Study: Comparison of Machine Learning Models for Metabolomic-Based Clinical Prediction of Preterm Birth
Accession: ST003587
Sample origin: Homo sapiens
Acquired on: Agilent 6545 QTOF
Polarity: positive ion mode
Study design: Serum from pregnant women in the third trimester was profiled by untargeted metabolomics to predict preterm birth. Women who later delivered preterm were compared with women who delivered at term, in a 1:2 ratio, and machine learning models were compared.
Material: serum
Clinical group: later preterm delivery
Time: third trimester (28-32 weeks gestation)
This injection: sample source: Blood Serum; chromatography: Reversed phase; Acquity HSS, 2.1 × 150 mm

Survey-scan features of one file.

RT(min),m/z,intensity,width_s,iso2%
4.68,372.258,5.1e2,6,-
4.69,622.355,7.8e2,21,-
4.69,697.424,5.4e2,13,-
4.69,672.376,4.3e2,18,-
4.69,273.130,7.7e2,14,-
4.69,694.893,5.5e2,15,-
4.69,653.380,4.6e2,12,-
4.69,679.390,4.6e2,15,-
4.69,233.114,4.4e2,3,-
4.70,283.151,2.0e3,6,-
4.70,775.444,1.2e3,12,-
4.70,728.915,9.3e2,11,-
4.70,531.801,6.9e2,12,-
4.70,680.390,5.1e2,15,-
4.70,369.198,4.4e2,13,-
4.70,286.237,2.3e3,3,-
4.70,217.143,1.4e3,3,-
4.70,699.441,9.5e2,10,-
4.70,189.051,8.3e2,3,-
4.70,615.347,5.7e2,17,-
4.70,670.881,5.2e2,15,-
4.70,131.002,4.6e2,15,-
4.70,213.073,4.3e2,2,-
4.71,350.225,1.1e3,11,-
4.71,327.476,9.6e2,3,-
4.71,678.396,9.2e2,16,-
4.71,959.555,8.2e2,22,-
4.71,291.081,7.7e2,3,-
4.71,112.533,6.2e2,3,-
4.71,283.007,5.8e2,3,-
4.71,671.875,5.7e2,10,-
4.71,805.961,5.6e2,11,-
4.71,143.036,5.6e2,5,-
4.71,285.005,5.4e2,3,-
4.71,163.550,1.6e3,3,-
4.71,261.157,1.2e3,3,-
4.71,719.910,1.1e3,11,-
4.71,942.465,8.0e2,4,-
4.71,211.058,6.8e2,4,-
4.71,137.054,5.5e2,2,-
4.71,734.422,4.7e2,23,-
4.72,736.441,1.5e3,19,-
4.72,728.413,1.3e3,11,-
4.72,783.947,1.1e3,11,-
4.72,727.410,7.2e2,14,-
4.72,364.221,5.0e2,3,-
4.72,679.886,4.8e2,15,-
4.72,103.054,4.3e2,3,-
4.73,327.810,7.0e2,2,-
4.73,782.945,6.0e2,12,-
4.73,750.928,5.2e2,13,-
4.73,565.356,4.2e2,4,-
4.73,335.136,1.4e3,3,-
4.73,564.356,6.4e2,4,-
4.73,211.131,5.3e2,6,-
4.73,960.554,4.3e2,28,-
4.74,238.180,1.5e3,3,-
4.74,587.336,7.1e2,13,-
4.74,301.161,4.3e2,9,-
4.74,414.235,8.1e2,22,-
4.74,219.099,6.2e2,4,-
4.75,156.138,2.0e3,3,-
4.75,196.131,9.9e2,4,-
4.75,279.096,9.4e2,3,-
4.75,216.100,8.0e2,3,-
4.75,452.737,5.7e2,5,-
4.75,733.423,5.4e2,24,-
4.75,790.456,4.3e2,19,-
4.75,774.942,1.2e3,10,-
4.75,784.449,9.6e2,11,-
4.75,608.756,6.9e2,4,-
4.75,411.496,6.0e2,3,-
4.75,861.995,5.8e2,9,-
4.76,168.138,1.5e3,3,-
4.76,597.765,8.2e2,4,-
4.76,642.870,6.1e2,13,-
4.76,838.978,4.7e2,13,-
4.76,251.125,1.8e3,11,-
4.76,592.345,9.7e2,11,-
4.76,236.125,5.4e2,4,-
4.77,677.398,2.3e3,12,-
4.77,329.156,8.9e2,4,-
4.77,726.415,5.7e2,15,-
4.77,609.259,4.7e2,2,-
4.77,289.160,4.7e2,17,-
4.77,790.953,4.6e2,13,-
4.77,281.097,4.6e2,7,-
4.77,244.154,4.3e2,3,-
4.77,830.476,1.4e3,14,-
4.77,218.115,8.9e2,4,-
4.77,283.114,8.6e2,7,-
4.77,253.140,8.4e2,7,-
4.77,427.741,5.3e2,16,-
4.77,307.115,4.7e2,4,-
4.78,839.481,1.1e3,12,-
4.78,789.463,8.3e2,16,-
4.78,525.739,5.9e2,3,-
4.78,416.750,5.2e2,12,-
4.79,251.175,9.6e2,3,-
4.79,495.276,4.7e2,5,-
4.79,554.250,4.3e2,3,-
4.79,126.091,1.6e3,3,-
4.79,209.115,1.2e3,10,-
4.79,239.089,1.0e3,4,-
4.79,405.759,9.3e2,10,-
4.79,887.013,6.4e2,12,-
4.79,781.950,5.1e2,16,-
4.79,121.088,4.5e2,2,-
4.80,424.732,5.0e2,9,-
4.80,391.193,1.3e3,6,-
4.80,432.245,4.6e2,12,-
4.81,886.010,8.7e2,12,-
4.81,161.058,7.6e2,4,-
4.81,917.527,6.2e2,14,-
4.81,894.512,5.8e2,17,-
4.81,655.279,5.4e2,3,-
4.81,791.457,5.1e2,16,-
4.81,406.260,5.0e2,11,-
4.81,449.838,4.9e2,2,-
4.81,211.144,1.2e3,3,-
4.81,666.270,7.8e2,3,-
4.81,643.371,5.5e2,13,-
4.81,685.101,5.0e2,3,-
4.81,887.516,4.6e2,21,-
4.81,131.002,4.3e2,6,-
4.82,165.089,1.8e3,3,-
4.82,483.275,1.1e3,15,-
4.82,839.983,9.9e2,10,-
4.82,838.479,7.1e2,15,-
4.82,791.998,7.0e2,5,-
4.82,864.406,5.0e2,3,-
4.82,792.200,4.8e2,5,-
4.82,272.185,2.0e3,4,-
4.82,580.345,8.9e2,4,-
4.82,942.046,7.9e2,11,-
4.82,894.014,5.7e2,15,-
4.82,676.669,5.4e2,4,-
4.82,429.268,5.2e2,3,-
4.82,242.211,4.5e2,2,-
4.82,565.224,4.2e2,3,-
4.83,886.512,1.1e3,12,-
4.83,698.905,5.3e2,13,-
4.83,608.382,4.2e2,3,-
4.84,318.164,1.5e3,3,-
4.84,594.344,1.4e3,17,-
4.84,475.324,9.3e2,3,-
4.84,172.133,6.3e2,8,-
4.84,527.817,5.9e2,15,-
4.84,180.045,5.8e2,3,-
4.84,613.339,2.3e3,3,-
4.84,191.068,1.2e3,4,-
4.84,958.574,1.0e3,17,-
4.84,123.081,6.3e2,4,-
4.84,581.347,4.4e2,7,-
4.84,749.448,4.4e2,18,-
4.85,698.404,7.5e2,12,-
4.85,297.180,6.9e2,3,-
4.85,583.351,5.9e2,14,-
4.85,455.262,5.5e2,4,-
4.85,203.067,5.0e2,6,-
4.85,901.523,4.6e2,24,-
4.85,997.078,7.0e2,10,-
4.85,951.551,5.5e2,13,-
4.85,917.028,4.9e2,13,-
4.86,941.544,9.1e2,13,-
4.86,483.776,6.9e2,14,-
4.86,973.063,4.5e2,11,-
4.86,704.418,4.5e2,12,-
4.87,957.572,1.9e3,16,-
4.87,788.466,1.4e3,15,-
4.87,207.099,1.3e3,4,-
4.87,951.050,8.4e2,11,-
4.87,472.284,6.7e2,15,-
4.87,753.938,5.9e2,12,-
4.87,809.973,5.2e2,12,-
4.87,528.319,4.6e2,17,-
4.87,229.105,2.4e3,6,-
4.87,317.156,1.3e3,9,-
4.87,538.809,1.1e3,16,-
4.87,461.293,7.9e2,13,-
4.87,837.483,5.9e2,16,-
4.87,655.734,4.4e2,10,-
4.88,846.506,2.7e3,18,14
4.88,899.533,9.1e2,16,-
4.88,893.518,5.1e2,22,-
4.89,352.165,1.6e3,3,-
4.89,372.225,1.0e3,3,-
4.89,809.472,7.3e2,11,-
4.89,225.110,2.3e3,8,-
4.89,140.107,1.2e3,3,-
4.89,950.549,9.4e2,11,-
4.89,949.548,5.7e2,17,-
4.89,315.135,4.2e2,3,-
4.90,181.084,1.7e3,4,-
4.90,153.055,1.5e3,3,-
4.90,162.089,9.6e2,3,-
4.90,227.089,4.3e2,7,-
4.90,691.413,5.8e2,20,-
4.90,893.018,4.5e2,14,-
4.91,956.556,4.7e2,25,-
4.91,949.053,4.2e2,15,-
4.91,539.312,9.5e2,12,-
4.91,477.737,9.1e2,4,-
4.91,525.302,8.1e2,17,-
4.91,998.081,5.8e2,11,-
4.92,239.126,2.9e3,3,-
4.92,703.413,9.2e2,8,-
4.92,572.360,6.2e2,15,-
4.92,638.885,5.0e2,15,-
4.92,650.880,4.8e2,16,-
4.92,221.078,1.7e3,3,-
4.92,483.288,9.1e2,3,-
4.92,516.827,7.4e2,13,-
4.92,182.088,6.1e2,9,-
4.92,948.549,4.7e2,24,-
4.93,283.114,8.5e2,4,-
4.93,865.505,6.9e2,10,-
4.93,268.152,5.4e2,3,-
4.93,340.178,1.7e3,3,-
4.93,594.844,9.0e2,15,-
4.93,921.040,5.6e2,11,-
4.93,844.490,5.3e2,29,-
4.94,657.370,9.0e2,3,-
4.94,814.482,6.3e2,13,-
4.94,199.131,5.4e2,4,-
4.94,329.184,4.4e2,4,-
4.95,627.894,5.4e2,12,-
4.95,572.862,4.8e2,13,-
4.95,131.002,4.3e2,5,-
4.95,865.005,5.4e2,12,-
4.95,123.081,5.3e2,4,-
4.96,329.156,1.3e3,4,-
4.96,435.218,8.2e2,5,-
4.96,490.321,2.0e3,3,-
4.96,288.033,1.3e3,3,-
4.96,109.064,1.1e3,4,-
4.96,345.187,6.4e2,7,-
4.96,976.572,5.5e2,13,-
4.97,649.877,1.3e3,15,-
4.97,279.181,1.3e3,3,-
4.97,238.143,1.1e3,3,-
4.97,265.104,9.7e2,4,-
4.97,169.086,9.3e2,4,-
4.97,802.479,4.7e2,22,-
4.97,414.201,4.4e2,4,-
4.97,140.094,1.1e3,3,-
4.97,706.414,6.8e2,16,-
4.97,359.166,6.3e2,3,-
4.98,465.266,2.2e3,5,-
4.99,165.089,1.7e3,4,-
4.99,211.130,1.2e3,5,-
4.99,636.371,5.7e2,22,-
4.99,976.072,4.2e2,10,-
4.99,694.418,4.2e2,17,-
5.00,920.538,5.8e2,13,-
5.00,179.065,1.3e3,3,-
5.00,761.947,7.4e2,13,-
5.00,466.269,4.7e2,6,-
5.00,639.387,4.2e2,18,-
5.01,271.115,1.8e3,5,-
5.01,196.095,9.7e2,4,-
5.01,971.572,4.3e2,6,-
5.01,311.145,4.3e2,10,-
5.01,344.242,4.2e2,3,-
5.01,816.480,1.6e3,13,-
5.01,207.099,1.5e3,5,-
5.01,705.412,1.5e3,15,-
5.01,872.515,1.4e3,13,-
5.01,213.110,5.7e2,5,-
5.01,323.121,4.3e2,2,-
5.02,221.115,2.4e3,10,-
5.02,760.945,1.3e3,13,-
5.02,175.073,1.2e3,4,-
5.02,231.122,5.2e2,3,-
5.02,768.454,4.8e2,18,-
5.02,683.426,4.4e2,15,-
5.02,362.190,1.5e3,4,-
5.02,372.225,6.8e2,3,-
5.02,138.531,5.1e2,3,-
5.02,359.713,4.5e2,2,-
5.02,925.547,4.3e2,25,-
5.03,816.980,1.3e3,13,-
5.03,712.418,5.6e2,17,-
5.03,701.393,4.9e2,4,-
5.03,281.032,4.7e2,2,-
5.03,761.448,1.4e3,14,-
5.03,219.063,1.2e3,3,-
5.03,260.038,5.8e2,4,-
5.03,171.101,4.6e2,8,-
5.04,111.081,2.1e3,4,-
5.04,105.033,1.6e3,3,-
5.04,131.002,6.2e2,3,-
5.05,153.091,9.1e2,4,-
5.05,235.094,2.0e3,4,-
5.05,257.099,1.5e3,3,-
5.05,114.091,8.8e2,2,-
5.05,747.438,5.4e2,22,-
5.06,872.013,1.4e3,11,-
5.06,361.182,1.3e3,8,-
5.06,215.127,1.1e3,3,-
5.06,767.952,5.1e2,15,-
5.06,823.988,5.1e2,13,-
5.06,873.513,5.1e2,24,-
5.06,927.547,1.3e3,13,-
5.06,594.356,5.1e2,2,-
5.07,247.094,2.8e3,3,-
5.08,534.347,8.1e2,3,-
5.08,199.094,2.5e3,3,-
5.08,928.048,1.3e3,12,-
5.08,129.110,1.0e3,7,-
5.08,479.245,4.9e2,6,-
5.08,123.080,4.5e2,3,-
5.08,104.044,4.4e2,5,-
5.08,188.070,4.3e2,2,-
5.09,241.104,3.0e3,3,-
5.09,267.994,1.6e3,8,-
5.09,188.165,5.5e2,6,-
5.09,879.019,4.7e2,13,-
5.10,386.274,5.8e2,8,-
5.10,823.486,5.2e2,19,-
5.10,177.089,2.1e3,4,-
5.10,983.080,9.0e2,11,-
5.10,199.131,5.9e2,4,-
5.11,879.520,4.7e2,17,-
5.11,935.054,4.3e2,14,-
5.11,145.070,2.1e3,6,-
5.11,509.292,1.3e3,6,-
5.11,384.203,1.2e3,3,-
5.11,287.146,1.1e3,15,-
5.11,389.213,4.8e2,9,-
5.12,335.137,3.0e3,5,-
5.12,189.089,1.7e3,4,-
5.12,124.558,7.3e2,6,-
5.13,207.063,2.3e3,3,-
5.13,239.089,1.3e3,8,-
5.13,226.968,5.0e2,9,-
5.14,483.293,6.9e2,3,-
5.14,594.360,5.3e2,5,-
5.16,109.101,1.5e3,4,-
5.16,300.216,1.2e3,3,-
5.16,170.154,7.6e2,4,-
5.17,251.088,1.5e3,4,-
5.17,934.552,4.6e2,17,-
5.18,269.099,2.5e3,3,-
5.19,583.328,1.3e3,3,-
5.19,436.259,1.1e3,8,-
5.19,291.111,1.6e3,11,-
5.19,406.216,1.3e3,4,-
5.19,150.091,1.0e3,4,-
5.19,240.121,8.6e2,3,-
5.19,252.128,6.2e2,7,-
5.19,990.587,5.3e2,17,-
5.20,164.105,8.8e2,3,-
5.20,553.318,7.6e2,5,-
5.20,203.094,5.2e2,2,-
5.21,131.085,7.0e2,4,-
5.21,267.156,4.7e2,4,-
5.21,405.208,1.3e3,7,-
5.22,430.300,5.9e2,8,-
5.22,249.109,1.3e3,8,-
5.22,107.513,6.1e2,4,-
5.22,263.125,5.5e2,4,-
5.22,167.107,4.9e2,10,-
5.22,222.149,4.5e2,3,-
5.22,128.026,4.2e2,2,-
5.23,135.044,9.2e2,4,-
5.24,194.117,9.0e2,3,-
5.24,135.081,4.5e2,5,-
5.24,996.589,4.5e2,10,-
5.24,123.057,9.5e2,10,-
5.25,207.159,1.4e3,10,-
5.25,217.107,5.3e2,4,-
5.26,731.757,6.0e2,3,-
5.26,736.733,4.6e2,4,-
5.26,728.749,5.2e2,4,-
5.26,491.490,4.8e2,3,-
5.27,283.115,1.6e3,4,-
5.27,725.744,8.3e2,4,-
5.27,299.182,7.6e2,6,-
5.27,241.140,4.6e2,9,-
5.28,316.172,9.9e2,5,-
5.28,428.230,9.5e2,3,-
5.28,243.120,8.1e2,6,-
5.28,222.110,7.8e2,3,-
5.28,297.130,2.2e3,4,-
5.28,279.120,1.4e3,4,-
5.29,321.130,1.2e3,11,-
5.29,295.151,8.3e2,13,-
5.29,627.354,4.6e2,2,-
5.29,171.082,4.3e2,2,-
5.29,208.131,2.2e3,5,-
5.29,206.115,1.6e3,3,-
5.29,186.149,6.6e2,7,-
5.29,497.308,5.5e2,6,-
5.30,386.241,7.1e2,5,-
5.30,343.172,3.0e3,6,-
5.30,144.062,6.6e2,3,-
5.32,597.343,4.9e2,4,-
5.32,261.110,1.4e3,4,-
5.32,329.156,9.6e2,7,-
